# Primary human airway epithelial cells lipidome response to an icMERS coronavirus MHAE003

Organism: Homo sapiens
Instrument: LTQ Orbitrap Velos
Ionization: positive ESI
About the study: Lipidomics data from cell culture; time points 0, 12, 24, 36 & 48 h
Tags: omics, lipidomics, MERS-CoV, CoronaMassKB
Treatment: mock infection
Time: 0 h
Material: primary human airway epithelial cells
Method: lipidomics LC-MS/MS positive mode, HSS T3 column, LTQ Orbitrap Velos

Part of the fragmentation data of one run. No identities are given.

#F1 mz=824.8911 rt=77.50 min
823.8805 / 20; 824.4211 / 1; 824.4933 / 1; 824.5598 / 1; 824.6361 / 1;
824.8913 / 100; 825.1370 / 1; 825.2083 / 1; 825.2800 / 1; 825.3502 / 1

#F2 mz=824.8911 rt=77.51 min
551.7074 / 100; 694.0439 / 45

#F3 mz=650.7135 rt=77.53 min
632.9316 / 100; 633.8222 / 16

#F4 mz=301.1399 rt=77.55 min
173.1389 / 26; 213.0919 / 35; 223.2130 / 23; 226.2367 / 42; 244.2808 / 100;
245.2174 / 36; 256.2647 / 25; 273.2919 / 35; 278.9228 / 37; 284.2827 / 85

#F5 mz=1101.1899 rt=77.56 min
184.0710 / 12; 201.1262 / 19; 210.1235 / 9; 248.1705 / 8; 458.5555 / 9;
534.5417 / 10; 654.5281 / 9; 959.3228 / 8; 1083.2040 / 15; 1101.2030 / 100

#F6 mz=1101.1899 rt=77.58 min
1083.3755 / 8; 1084.3408 / 100

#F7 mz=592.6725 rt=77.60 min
574.5958 / 100; 575.5343 / 72

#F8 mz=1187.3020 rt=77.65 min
593.9296 / 2; 606.8778 / 1; 611.8905 / 1; 1129.4895 / 2; 1132.3400 / 2;
1133.3594 / 1; 1168.4940 / 6; 1169.4175 / 17; 1170.3569 / 2; 1187.2904 / 100

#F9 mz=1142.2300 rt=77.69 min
594.7557 / 32; 787.1818 / 14; 1029.3270 / 13; 1054.3564 / 16; 1082.4788 / 41;
1107.0516 / 28; 1112.3381 / 14; 1113.8915 / 13; 1124.4916 / 100; 1125.4348 / 16

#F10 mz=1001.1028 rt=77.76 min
169.1697 / 5; 184.0736 / 6; 298.3095 / 8; 382.8974 / 4; 539.7936 / 4;
596.7734 / 4; 680.5235 / 4; 841.2374 / 3; 983.1088 / 4; 1001.0961 / 100

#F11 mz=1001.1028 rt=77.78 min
818.0593 / 16; 941.2401 / 9; 942.0629 / 18; 943.0607 / 11; 957.1394 / 11;
968.1886 / 7; 971.1797 / 10; 983.1852 / 100; 984.2751 / 81; 985.0895 / 10

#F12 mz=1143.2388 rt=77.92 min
198.1166 / 36; 201.1264 / 100; 747.8195 / 47; 882.3675 / 33; 904.2480 / 40;
915.9285 / 33

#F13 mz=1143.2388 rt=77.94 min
606.8749 / 10; 891.5669 / 19; 892.7041 / 10; 1032.7128 / 14; 1046.4446 / 12;
1074.3750 / 8; 1086.4048 / 12; 1108.5504 / 25; 1126.3667 / 100; 1127.4507 / 64

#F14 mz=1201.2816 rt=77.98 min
693.8003 / 21; 919.1250 / 22; 991.6075 / 19; 1141.2440 / 20; 1143.1370 / 20;
1148.7402 / 18; 1165.8944 / 21; 1177.8951 / 22; 1183.6967 / 100; 1184.6602 / 26

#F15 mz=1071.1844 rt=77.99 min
184.0726 / 100; 205.8500 / 26; 214.2576 / 23; 254.2466 / 26; 322.9301 / 25;
476.4659 / 24; 671.0139 / 25; 756.1308 / 28; 891.2554 / 26; 955.2297 / 25

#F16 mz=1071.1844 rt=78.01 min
747.1808 / 7; 1009.4828 / 8; 1011.2766 / 11; 1012.2042 / 12; 1013.2726 / 13;
1025.7271 / 7; 1026.6205 / 7; 1052.8634 / 28; 1053.7520 / 100; 1054.5922 / 64

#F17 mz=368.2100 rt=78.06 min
132.9577 / 17; 164.1639 / 6; 238.1177 / 6; 239.7564 / 7; 307.8708 / 13;
310.3264 / 19; 331.7291 / 13; 332.3348 / 8; 333.3859 / 11; 350.4354 / 100

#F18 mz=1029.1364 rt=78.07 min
153.8867 / 4; 184.0725 / 15; 184.9607 / 4; 296.3288 / 5; 352.3898 / 7;
356.3889 / 10; 494.3223 / 4; 647.4697 / 4; 1011.1235 / 9; 1029.1288 / 100

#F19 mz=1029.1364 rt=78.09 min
945.0103 / 12; 969.3398 / 23; 970.1934 / 41; 971.1613 / 15; 972.3744 / 10;
999.4720 / 21; 1010.7477 / 22; 1011.5190 / 100; 1012.4531 / 40; 1013.2633 / 10

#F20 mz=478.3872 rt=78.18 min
337.3699 / 14; 418.2521 / 15; 419.4098 / 19; 420.4789 / 31; 433.4254 / 17;
435.2467 / 9; 436.3385 / 13; 437.2538 / 11; 460.4599 / 100; 461.4354 / 66

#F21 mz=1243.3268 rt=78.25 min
681.8223 / 21; 1155.4005 / 23; 1158.8019 / 18; 1159.5146 / 17; 1183.7461 / 25;
1185.6332 / 43; 1190.3770 / 19; 1207.8279 / 17; 1225.3914 / 100; 1226.2799 / 26

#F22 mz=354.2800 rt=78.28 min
103.0924 / 100; 118.1143 / 24; 175.1382 / 60; 336.3589 / 10; 337.2664 / 31

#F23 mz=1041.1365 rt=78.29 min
106.9052 / 3; 109.1008 / 4; 114.0921 / 4; 131.0347 / 3; 184.0713 / 4;
493.0488 / 3; 495.5423 / 4; 695.5117 / 3; 876.3702 / 4; 1041.1451 / 100

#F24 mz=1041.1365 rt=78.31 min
789.8214 / 9; 810.1011 / 13; 956.6874 / 13; 981.3053 / 21; 984.3523 / 10;
998.1134 / 11; 1005.0696 / 16; 1006.4393 / 8; 1023.1910 / 100; 1024.2413 / 91

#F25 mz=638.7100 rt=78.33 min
619.8610 / 100; 620.8234 / 52; 621.6597 / 5

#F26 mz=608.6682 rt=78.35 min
296.3782 / 21; 352.4612 / 26; 590.8019 / 100; 591.8046 / 43

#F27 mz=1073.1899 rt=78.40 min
90.1000 / 11; 184.0734 / 23; 203.8261 / 12; 241.2525 / 13; 452.8384 / 13;
537.3608 / 13; 876.9067 / 14; 975.0190 / 27; 1055.1362 / 19; 1073.1747 / 100

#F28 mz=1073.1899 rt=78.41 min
869.5208 / 20; 940.5166 / 19; 976.3484 / 28; 1013.7960 / 41; 1027.9545 / 18;
1029.2942 / 19; 1038.2783 / 24; 1054.4203 / 71; 1055.3817 / 91; 1056.3336 / 100

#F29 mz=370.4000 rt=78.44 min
195.2238 / 5; 285.1104 / 5; 288.2935 / 4; 312.2265 / 4; 328.3356 / 8;
329.0984 / 8; 352.4169 / 100; 353.2745 / 22

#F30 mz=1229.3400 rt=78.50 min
606.8851 / 16; 694.8379 / 17; 695.7803 / 12; 697.0223 / 14; 881.0229 / 12;
1169.4404 / 14; 1170.3092 / 12; 1174.4319 / 25; 1211.5348 / 100; 1212.4824 / 22

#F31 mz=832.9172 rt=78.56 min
272.3273 / 6; 300.3684 / 100; 328.4009 / 11; 355.1501 / 10; 356.3307 / 14;
576.7224 / 6; 745.5287 / 10; 773.6686 / 10; 815.0272 / 88; 816.0232 / 46

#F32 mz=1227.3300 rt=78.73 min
578.7982 / 16; 606.9020 / 17; 666.6005 / 34; 878.9395 / 14; 1168.4105 / 12;
1170.5244 / 14; 1193.4915 / 16; 1208.4290 / 12; 1209.4957 / 100; 1210.5225 / 15

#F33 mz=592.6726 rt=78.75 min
574.6827 / 100; 575.5582 / 70

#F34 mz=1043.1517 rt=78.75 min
106.9028 / 5; 140.1430 / 6; 184.0742 / 8; 298.3092 / 6; 391.9669 / 5;
463.3263 / 5; 482.7087 / 5; 599.2804 / 5; 1025.1344 / 6; 1043.1479 / 100

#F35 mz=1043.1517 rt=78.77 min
923.9863 / 12; 983.0712 / 33; 984.9869 / 13; 995.3501 / 17; 997.4934 / 25;
1008.2454 / 17; 1013.4161 / 15; 1024.5282 / 23; 1025.3192 / 99; 1026.3672 / 100

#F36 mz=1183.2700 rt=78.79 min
594.7905 / 24; 1011.0486 / 11; 1070.4449 / 16; 1098.5200 / 19; 1123.4008 / 25;
1124.2775 / 11; 1137.4397 / 10; 1165.3973 / 100; 1166.3503 / 61; 1174.7291 / 10

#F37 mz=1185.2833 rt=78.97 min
624.6798 / 13; 809.8990 / 11; 1023.7435 / 10; 1088.3477 / 30; 1100.9000 / 14;
1127.4420 / 21; 1142.7487 / 10; 1147.8413 / 14; 1167.4808 / 51; 1168.5635 / 100

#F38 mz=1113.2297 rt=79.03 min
822.9150 / 9; 989.0599 / 9; 1052.4629 / 19; 1069.0099 / 9; 1078.0969 / 9;
1081.5402 / 12; 1083.4619 / 9; 1095.2979 / 100; 1096.1660 / 18; 1097.0785 / 13

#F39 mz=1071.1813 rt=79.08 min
92.8699 / 5; 159.1430 / 5; 184.0716 / 5; 615.5908 / 4; 635.4122 / 5;
786.5732 / 4; 801.2764 / 4; 820.4812 / 4; 1053.1707 / 6; 1071.1753 / 100

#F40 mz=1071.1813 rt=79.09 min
506.6873 / 11; 772.0273 / 8; 969.0791 / 10; 991.8110 / 11; 1010.1489 / 10;
1011.2728 / 24; 1027.4910 / 11; 1052.3226 / 14; 1053.2253 / 100; 1054.4303 / 97

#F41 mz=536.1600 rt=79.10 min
149.0444 / 50; 167.0549 / 22; 281.0501 / 47; 299.0607 / 100; 320.9181 / 21;
344.9756 / 24; 358.8426 / 18; 415.0347 / 38; 417.8558 / 71; 476.8684 / 46

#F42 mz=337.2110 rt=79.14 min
179.1433 / 8; 277.3070 / 22; 279.2495 / 12; 280.3512 / 11; 291.2629 / 10;
295.3280 / 6; 301.3130 / 7; 309.3362 / 6; 319.3688 / 100; 320.3372 / 16

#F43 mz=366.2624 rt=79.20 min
97.1008 / 42; 135.1182 / 44; 154.1200 / 85; 230.7793 / 39; 240.2307 / 39;
268.2974 / 100; 284.2944 / 74; 311.2816 / 34; 330.2004 / 36; 348.2136 / 58

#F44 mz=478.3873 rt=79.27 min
418.0799 / 24; 419.1697 / 29; 420.2361 / 31; 435.2318 / 15; 436.2972 / 13;
442.3324 / 14; 443.3833 / 21; 459.8260 / 38; 460.4714 / 100; 461.3577 / 58

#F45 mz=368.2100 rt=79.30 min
132.1032 / 100; 309.1394 / 5; 310.2176 / 5; 340.3577 / 5; 350.3306 / 19;
351.3593 / 10

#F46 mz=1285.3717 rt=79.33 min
678.8483 / 25; 708.8037 / 46; 721.0568 / 27; 724.7894 / 39; 736.6433 / 25;
1162.4010 / 28; 1232.4664 / 35; 1249.5861 / 59; 1267.5133 / 100; 1269.4501 / 29

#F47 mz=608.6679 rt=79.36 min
296.3882 / 20; 352.4708 / 24; 590.8377 / 100; 591.8245 / 42

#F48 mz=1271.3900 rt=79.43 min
694.8353 / 58; 708.6199 / 25; 710.9506 / 25; 972.2131 / 20; 1110.0298 / 32;
1198.3890 / 25; 1211.9521 / 18; 1213.4075 / 36; 1215.3861 / 38; 1253.4612 / 100

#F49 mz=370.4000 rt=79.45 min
195.1148 / 6; 234.2395 / 4; 244.3001 / 4; 285.1397 / 5; 310.2868 / 9;
312.3229 / 6; 324.2026 / 5; 329.0955 / 14; 352.4218 / 100; 353.2544 / 24

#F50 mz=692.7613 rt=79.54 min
184.0731 / 3; 338.3773 / 1; 352.3931 / 21; 356.3882 / 4; 366.4075 / 1;
380.4244 / 21; 384.4194 / 2; 674.7526 / 16; 675.7579 / 1; 692.7635 / 100

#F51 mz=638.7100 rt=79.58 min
619.8382 / 100; 620.8214 / 61; 621.6076 / 10

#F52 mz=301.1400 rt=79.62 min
160.9924 / 26; 215.1133 / 31; 227.1873 / 42; 240.2204 / 64; 241.1580 / 77;
244.2389 / 33; 257.2071 / 35; 282.3409 / 100; 283.3274 / 98; 284.1550 / 93

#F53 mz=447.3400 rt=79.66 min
85.1156 / 19; 99.0614 / 16; 141.0988 / 68; 149.0258 / 8; 289.1115 / 100;
307.2225 / 30; 387.2570 / 7; 389.2353 / 8; 429.4278 / 20; 431.1454 / 19

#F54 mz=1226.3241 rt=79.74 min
638.6353 / 27; 985.4803 / 13; 997.0674 / 15; 1064.5867 / 14; 1103.4410 / 15;
1167.2235 / 15; 1187.1864 / 15; 1192.4125 / 16; 1209.5228 / 73; 1210.4807 / 100

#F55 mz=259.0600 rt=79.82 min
162.1992 / 100; 185.2045 / 26; 199.2520 / 32; 200.1806 / 15; 202.1744 / 17;
203.2157 / 16; 217.0335 / 16; 229.0959 / 33; 241.1573 / 54; 242.1705 / 23

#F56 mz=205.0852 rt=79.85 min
109.1427 / 15; 135.1107 / 7; 148.1203 / 17; 149.0565 / 100; 149.8477 / 14;
160.0280 / 7; 163.1275 / 46; 163.9732 / 20; 187.1238 / 45; 188.2216 / 34

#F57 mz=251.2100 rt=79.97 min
139.0785 / 11; 153.1232 / 8; 154.1111 / 100; 179.1482 / 17; 191.1822 / 10;
193.1014 / 6; 194.1183 / 29; 209.1348 / 5; 233.1227 / 38; 234.2350 / 15

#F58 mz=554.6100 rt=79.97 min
296.3302 / 25; 297.3337 / 33; 298.3368 / 5; 300.3251 / 3; 301.3287 / 4;
535.5987 / 18; 536.6029 / 5; 554.6129 / 100

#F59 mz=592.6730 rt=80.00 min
591.4235 / 1; 591.6619 / 100; 591.8589 / 1; 591.9016 / 1; 592.0770 / 1;
592.3818 / 1; 592.4259 / 1; 592.4691 / 1; 592.5082 / 1; 592.6729 / 97

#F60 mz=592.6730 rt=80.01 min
532.7232 / 23; 574.6082 / 100; 575.4572 / 84

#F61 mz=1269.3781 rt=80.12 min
606.8242 / 37; 666.8541 / 25; 667.7063 / 20; 962.2966 / 21; 1184.6656 / 43;
1234.7469 / 17; 1239.2318 / 48; 1251.5096 / 100; 1252.3555 / 83; 1260.9214 / 26

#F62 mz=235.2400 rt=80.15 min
118.1374 / 100; 132.1647 / 7; 136.1563 / 6; 138.1157 / 19; 153.1350 / 5;
178.1943 / 26; 193.0830 / 14; 217.2126 / 8

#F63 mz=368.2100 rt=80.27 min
132.0689 / 100; 308.1619 / 8; 310.1648 / 5; 350.3362 / 16; 351.2795 / 9

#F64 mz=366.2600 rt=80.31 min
154.1662 / 19; 240.2731 / 17; 279.1775 / 11; 296.3360 / 12; 306.2994 / 37;
308.2513 / 14; 309.3013 / 22; 324.2259 / 13; 348.2893 / 100; 349.3596 / 49

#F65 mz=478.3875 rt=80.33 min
337.3926 / 21; 378.4340 / 7; 393.2527 / 9; 394.1425 / 12; 418.3591 / 22;
419.5138 / 10; 420.3397 / 18; 421.5189 / 17; 460.4900 / 100; 461.4992 / 51

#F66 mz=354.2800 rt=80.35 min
103.0700 / 100; 118.1096 / 29; 175.1101 / 65; 336.3728 / 10; 337.2677 / 32

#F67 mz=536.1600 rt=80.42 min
149.0444 / 51; 167.0548 / 21; 281.0503 / 49; 299.0608 / 100; 320.9185 / 18;
344.9753 / 26; 359.0268 / 18; 415.0352 / 36; 417.8560 / 55; 476.8687 / 41

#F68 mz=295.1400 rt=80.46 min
140.0635 / 11; 180.1746 / 21; 181.1564 / 24; 195.2485 / 8; 196.2386 / 34;
220.2080 / 8; 237.2975 / 9; 238.2400 / 100; 277.2467 / 63; 278.2604 / 26

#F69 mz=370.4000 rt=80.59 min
195.1578 / 14; 203.1526 / 10; 227.1369 / 9; 310.2286 / 45; 311.3014 / 14;
312.2551 / 34; 327.3171 / 20; 328.3492 / 27; 329.0592 / 35; 353.4221 / 100

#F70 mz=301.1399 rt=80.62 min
227.2026 / 21; 240.2685 / 74; 241.2741 / 55; 244.1321 / 76; 245.1276 / 29;
257.1742 / 20; 265.3279 / 22; 282.2922 / 22; 283.3323 / 100; 284.2571 / 42

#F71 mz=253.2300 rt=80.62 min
138.1302 / 42; 139.1717 / 16; 153.1479 / 17; 154.1577 / 21; 178.1612 / 14;
180.1451 / 41; 181.2235 / 100; 196.2162 / 76; 235.1975 / 99; 236.1705 / 47

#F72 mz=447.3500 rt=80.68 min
85.0952 / 21; 99.1340 / 13; 141.1109 / 64; 149.1805 / 6; 289.1133 / 100;
307.3343 / 29; 389.3298 / 7; 429.3543 / 27; 430.4712 / 7; 431.1861 / 22

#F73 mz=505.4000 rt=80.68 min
97.1007 / 63; 108.0439 / 100; 123.1164 / 47; 184.9858 / 55; 189.0055 / 36;
285.3397 / 32; 308.8292 / 30; 341.1520 / 38; 343.1296 / 48; 393.0111 / 32

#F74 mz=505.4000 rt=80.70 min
283.1178 / 10; 417.2018 / 7; 420.3662 / 13; 445.2417 / 30; 446.2743 / 8;
447.2732 / 27; 469.4766 / 8; 487.5439 / 100; 488.4021 / 25; 497.0375 / 24

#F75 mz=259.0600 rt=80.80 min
104.0356 / 12; 162.0569 / 100; 185.0690 / 53; 198.1511 / 28; 199.1639 / 44;
202.2210 / 28; 217.1173 / 22; 229.1904 / 21; 240.1536 / 13; 241.2128 / 32

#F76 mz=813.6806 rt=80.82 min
184.1556 / 100; 208.0457 / 18; 606.7246 / 10; 628.6985 / 13; 726.7571 / 10;
728.6080 / 10; 753.9868 / 8; 754.7089 / 11; 755.7437 / 8; 795.8394 / 62

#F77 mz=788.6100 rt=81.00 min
184.0519 / 90; 184.9345 / 6; 552.7617 / 100; 603.6472 / 79; 703.8018 / 5;
728.8346 / 11; 730.3199 / 12; 770.0980 / 7; 770.9121 / 23; 771.7083 / 14

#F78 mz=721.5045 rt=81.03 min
184.0726 / 100; 185.0764 / 9; 469.1948 / 5; 595.3385 / 4

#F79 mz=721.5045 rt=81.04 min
184.0985 / 30; 580.7864 / 18; 595.5789 / 29; 597.6454 / 22; 661.6777 / 31;
663.5673 / 29; 685.5342 / 20; 702.7241 / 36; 703.7570 / 100; 704.7776 / 24

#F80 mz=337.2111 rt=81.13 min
179.0893 / 12; 238.2924 / 13; 265.2579 / 11; 277.2906 / 18; 279.2274 / 10;
280.3438 / 8; 295.3470 / 17; 309.2840 / 10; 319.3315 / 100; 320.2963 / 14

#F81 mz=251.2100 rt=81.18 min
124.0693 / 17; 139.0929 / 12; 153.1379 / 10; 154.1337 / 100; 179.1377 / 17;
191.1483 / 12; 193.1580 / 8; 194.1764 / 24; 233.1328 / 27; 234.1243 / 15

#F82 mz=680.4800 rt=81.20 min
323.3843 / 10; 324.3988 / 17; 595.5262 / 7; 620.7180 / 12; 622.0783 / 11;
624.5665 / 7; 644.9596 / 9; 661.9248 / 99; 662.8060 / 100; 663.6107 / 29

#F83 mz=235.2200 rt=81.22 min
118.0928 / 100; 132.1264 / 6; 138.0913 / 19; 153.1195 / 6; 175.0676 / 7;
178.1182 / 24; 193.0200 / 13

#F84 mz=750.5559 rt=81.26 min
390.2855 / 28; 412.3755 / 11; 626.7843 / 21; 652.8663 / 13; 690.2565 / 14;
692.9459 / 14; 707.6161 / 100; 715.3796 / 15; 732.7119 / 43; 733.7094 / 17

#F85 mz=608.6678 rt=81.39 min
296.3392 / 19; 352.4176 / 25; 590.7860 / 100; 591.7724 / 36

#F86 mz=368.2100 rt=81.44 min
132.1299 / 100; 308.2120 / 4; 350.3080 / 17; 351.2759 / 8

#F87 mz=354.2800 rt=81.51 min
103.0415 / 100; 118.0783 / 27; 175.0626 / 63; 337.2699 / 33

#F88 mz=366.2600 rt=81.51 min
133.0269 / 18; 154.1191 / 100; 164.8093 / 17; 268.2983 / 39; 282.7962 / 19;
293.8380 / 17; 320.2926 / 17; 338.3382 / 23; 348.2076 / 24; 348.3123 / 21

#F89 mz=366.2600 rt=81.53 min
154.0942 / 24; 268.3121 / 12; 306.2137 / 33; 308.1805 / 15; 309.0217 / 12;
322.2297 / 8; 324.3352 / 15; 330.3524 / 11; 348.2660 / 100; 349.3379 / 36

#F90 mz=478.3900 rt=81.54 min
102.1275 / 4; 167.9935 / 5; 304.9035 / 13; 322.9142 / 32; 360.8386 / 27;
418.8548 / 8; 419.8516 / 100

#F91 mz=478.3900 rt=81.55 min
337.4148 / 14; 393.1475 / 20; 418.2146 / 35; 419.2531 / 23; 420.3240 / 21;
436.5285 / 16; 443.3936 / 16; 460.3660 / 100; 461.3459 / 77; 469.8377 / 11

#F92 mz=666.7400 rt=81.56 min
339.3812 / 4; 352.3929 / 58; 353.3964 / 83; 354.3993 / 14; 356.3878 / 7;
357.3909 / 10; 647.7247 / 43; 648.7280 / 18; 666.7389 / 100

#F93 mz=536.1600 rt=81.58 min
149.0444 / 40; 167.0548 / 17; 281.0502 / 50; 299.0608 / 100; 320.9183 / 12;
344.9757 / 14; 359.0269 / 17; 415.0351 / 53; 417.8557 / 31; 476.8688 / 56

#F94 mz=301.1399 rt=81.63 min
198.2526 / 12; 201.1881 / 9; 212.0636 / 10; 213.1591 / 10; 227.1709 / 9;
241.1318 / 22; 244.2500 / 23; 259.2605 / 26; 283.2727 / 100; 284.3268 / 21

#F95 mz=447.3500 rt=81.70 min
99.1190 / 16; 141.0825 / 75; 149.0422 / 6; 289.2032 / 100; 307.2618 / 34;
387.1923 / 8; 389.2261 / 7; 429.4305 / 34; 430.3571 / 8; 431.1748 / 26

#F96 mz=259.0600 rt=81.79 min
162.1216 / 100; 185.1270 / 62; 198.1561 / 39; 199.2052 / 36; 202.1870 / 56;
203.2051 / 25; 217.2050 / 26; 229.2289 / 36; 241.1405 / 90; 242.2062 / 32

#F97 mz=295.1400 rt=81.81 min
140.1140 / 17; 178.1320 / 11; 180.2289 / 24; 181.1453 / 25; 195.1837 / 11;
196.1885 / 41; 237.2767 / 14; 238.2397 / 100; 277.2216 / 68; 278.2508 / 46

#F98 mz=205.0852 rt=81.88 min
109.1248 / 16; 133.0815 / 9; 147.0257 / 10; 147.9416 / 9; 148.9944 / 100;
163.0206 / 58; 163.9143 / 15; 169.1974 / 5; 177.0933 / 6; 187.1614 / 10

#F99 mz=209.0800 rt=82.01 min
138.1127 / 4; 149.0045 / 70; 151.0806 / 10; 152.1753 / 26; 153.1482 / 5;
167.0197 / 31; 190.9809 / 100; 191.9243 / 9

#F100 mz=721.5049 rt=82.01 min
184.0727 / 100; 185.0761 / 8
